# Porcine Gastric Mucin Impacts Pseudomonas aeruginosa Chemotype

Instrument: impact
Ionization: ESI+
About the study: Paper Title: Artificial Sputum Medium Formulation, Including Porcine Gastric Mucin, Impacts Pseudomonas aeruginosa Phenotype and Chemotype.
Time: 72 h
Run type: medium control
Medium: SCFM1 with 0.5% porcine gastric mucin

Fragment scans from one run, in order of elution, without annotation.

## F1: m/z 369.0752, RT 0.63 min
+++ [>20%]:
135.0021; 207.0236
++ [5-20%]:
133.0078; 136.0055; 179.0278; 205.0285; 210.0798; 248.0225
+ [<5%]:
84.0772; 95.0826; 128.9854; 133.0992; 142.1197; 147.1231; 153.0165; 169.0076; 211.0861; 219.1221

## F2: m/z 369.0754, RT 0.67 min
+++ [>20%]:
135.0027; 207.0234
++ [5-20%]:
116.9902; 177.0318; 179.0313; 205.0275; 208.0275; 210.0798; 219.0200; 248.0253
+ [<5%]:
81.0674; 98.0620; 133.0073; 139.0238; 147.1129; 173.0118; 188.0720; 191.0206

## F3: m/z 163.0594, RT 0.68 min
+++ [>20%]:
91.0523; 103.0527; 120.0798
++ [5-20%]:
56.9660; 77.0361; 128.9834
+ [<5%]:
80.9454; 105.0473

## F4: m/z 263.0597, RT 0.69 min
+++ [>20%]:
128.9846; 144.9565; 173.0120; 185.0421; 201.0055; 219.0166
++ [5-20%]:
84.0791; 100.9670; 110.0112; 110.9720; 116.9643; 132.9749; 143.9967; 146.0243; 146.9954; 174.0290; 191.0236; 237.0274

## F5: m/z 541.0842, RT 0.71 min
+++ [>20%]:
188.9836; 234.9893
++ [5-20%]:
160.9898; 233.9823; 236.9898; 307.0110
+ [<5%]:
186.9863; 205.9873; 232.9937; 237.9898; 279.0152

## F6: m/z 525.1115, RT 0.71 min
+++ [>20%]:
173.0113; 207.0240; 219.0169; 291.0373
++ [5-20%]:
135.0029; 191.0208; 201.0067; 237.0279; 245.0332; 263.0458; 273.0272; 363.0571
+ [<5%]:
174.9875; 223.0091; 225.0256; 232.0614; 309.0481; 365.1112

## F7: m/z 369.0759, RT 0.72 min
+++ [>20%]:
135.0020; 207.0232
++ [5-20%]:
177.0320; 179.0295; 205.0275; 210.0781; 248.0259
+ [<5%]:
100.9624; 121.0661; 129.0684; 138.1362; 146.0583; 153.0183; 173.0078; 201.1655; 211.9465; 218.0000; 223.1580

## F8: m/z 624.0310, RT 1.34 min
+++ [>20%]:
622.0293
++ [5-20%]:
540.0062
+ [<5%]:
393.9706; 455.9860; 475.9950; 477.9897; 558.0165; 624.0334

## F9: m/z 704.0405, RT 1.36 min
+++ [>20%]:
644.0037
++ [5-20%]:
254.0418; 277.1450; 375.0583; 467.0492; 531.9259; 645.0123
+ [<5%]:
571.1145; 588.1095; 604.0463; 687.8035

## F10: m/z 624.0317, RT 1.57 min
+++ [>20%]:
622.0289
++ [5-20%]:
540.0051
+ [<5%]:
393.9687; 455.9875; 475.9928; 477.9882; 558.0153; 624.0312

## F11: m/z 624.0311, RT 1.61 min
+++ [>20%]:
622.0295
++ [5-20%]:
477.9883; 540.0059; 558.0152
+ [<5%]:
393.9716; 455.9865; 475.9916

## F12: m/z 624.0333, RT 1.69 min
+++ [>20%]:
622.0291
++ [5-20%]:
540.0056
+ [<5%]:
393.9695; 475.9929; 477.9890; 558.0150; 624.0283

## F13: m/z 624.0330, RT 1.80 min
+++ [>20%]:
622.0286
++ [5-20%]:
540.0049
+ [<5%]:
393.9713; 475.9926; 477.9884; 558.0173

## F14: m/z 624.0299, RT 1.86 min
+++ [>20%]:
622.0288
++ [5-20%]:
540.0062
+ [<5%]:
393.9688; 455.9879; 475.9922; 477.9882; 558.0165; 624.0356

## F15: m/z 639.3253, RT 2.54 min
+++ [>20%]:
496.7584
++ [5-20%]:
195.1171; 299.1575; 317.1395; 353.2198; 381.2150; 411.2463; 506.0775; 537.2762; 558.7559; 592.3909; 601.9735; 612.3113; 613.3111; 623.6160; 627.4787; 635.5962; 639.3338

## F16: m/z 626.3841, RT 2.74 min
+++ [>20%]:
286.1765; 622.0311; 623.0296; 624.0331
++ [5-20%]:
169.1337; 197.1292; 270.1764; 540.0032
+ [<5%]:
171.1103; 290.9257; 341.2148; 393.9778; 455.9814; 457.9832; 470.2163; 478.0046; 559.0171; 626.3887

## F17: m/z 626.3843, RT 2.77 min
+++ [>20%]:
623.0323
++ [5-20%]:
86.0958; 169.1344; 197.1298; 270.1829; 286.1757; 541.0087; 624.0338
+ [<5%]:
189.1243; 268.1648; 287.1805; 289.9467; 413.9793; 455.9810; 476.9917; 478.9962; 558.0200; 626.3889

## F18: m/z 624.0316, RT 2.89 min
+++ [>20%]:
622.0293
++ [5-20%]:
540.0042
+ [<5%]:
393.9715; 455.9865; 475.9938; 477.9896; 558.0159

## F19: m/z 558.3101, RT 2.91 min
+++ [>20%]:
173.1281; 201.1242; 286.1740; 495.2666; 528.6276; 558.3129
++ [5-20%]:
70.0634; 84.0799; 183.1532; 348.1972; 418.4924; 458.8959; 463.2528; 471.9279; 490.5802; 515.2552; 518.9653; 529.2963

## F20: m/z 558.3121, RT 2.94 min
+++ [>20%]:
173.1269; 201.1230; 286.1755; 495.2729; 495.9390; 558.3085
++ [5-20%]:
70.0628; 227.1722; 268.1655; 357.2073; 376.1956; 459.4720; 475.9503; 496.2709; 518.9585; 519.2946; 528.2869; 555.7394

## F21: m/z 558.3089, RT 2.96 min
+++ [>20%]:
173.1281; 201.1214; 286.1742
++ [5-20%]:
70.0634; 90.0550; 169.1343; 357.2077; 462.9155; 489.9268; 495.5993; 495.9379; 496.2676; 528.6274
+ [<5%]:
129.1008; 318.8700; 348.1866; 458.2618; 497.2594

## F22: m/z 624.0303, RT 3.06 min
+++ [>20%]:
622.0287
++ [5-20%]:
540.0059
+ [<5%]:
475.9936; 477.9880; 558.0151

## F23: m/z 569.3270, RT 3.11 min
+++ [>20%]:
231.0962
++ [5-20%]:
70.0640; 84.0785; 133.0658; 207.0204; 226.1144; 268.0926; 371.2235; 393.7511; 414.8956; 433.0807; 468.2367; 488.2405; 506.9280; 522.2507; 526.9021; 534.9363; 567.8165

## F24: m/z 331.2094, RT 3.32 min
+++ [>20%]:
331.2094
++ [5-20%]:
82.0697; 109.0624; 136.9469; 146.9686; 154.9740; 157.0247; 163.0726; 186.1676; 198.9156; 209.0480; 213.1483; 273.3376; 309.1785
+ [<5%]:
240.9531; 254.0880

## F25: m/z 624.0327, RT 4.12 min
+++ [>20%]:
622.0288
++ [5-20%]:
540.0058
+ [<5%]:
393.9697; 475.9939; 477.9875; 558.0157; 624.0302

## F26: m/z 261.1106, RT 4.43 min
+++ [>20%]:
143.9964; 261.1092
++ [5-20%]:
84.9579; 88.0789; 122.0800; 138.9849; 157.0269; 158.9896; 162.0073; 164.0400; 175.0016; 181.9836; 198.0508; 203.0290; 205.0299; 214.2139; 222.0662; 230.1399

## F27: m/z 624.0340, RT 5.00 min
+++ [>20%]:
622.0284
++ [5-20%]:
540.0045
+ [<5%]:
393.9676; 415.9695; 477.9891; 558.0156; 624.0344

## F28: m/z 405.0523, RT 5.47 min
+++ [>20%]:
185.0408; 219.0010; 328.0139; 330.0088; 405.0536
++ [5-20%]:
184.0341; 186.0445; 187.0398; 220.9967; 252.9704; 261.0740; 296.0434
+ [<5%]:
99.9921; 229.1427; 246.9900; 263.0774; 294.0594; 321.2055

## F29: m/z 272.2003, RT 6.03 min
+++ [>20%]:
159.0670; 172.0742; 184.0744; 185.0816; 272.1999
++ [5-20%]:
160.0717; 270.1840
+ [<5%]:
130.0632; 168.0812; 198.0899

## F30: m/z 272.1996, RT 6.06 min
+++ [>20%]:
159.0670; 172.0750; 184.0755; 272.2004
++ [5-20%]:
160.0733; 186.0887; 270.1839
+ [<5%]:
130.0644; 168.0800; 198.0907; 199.0995
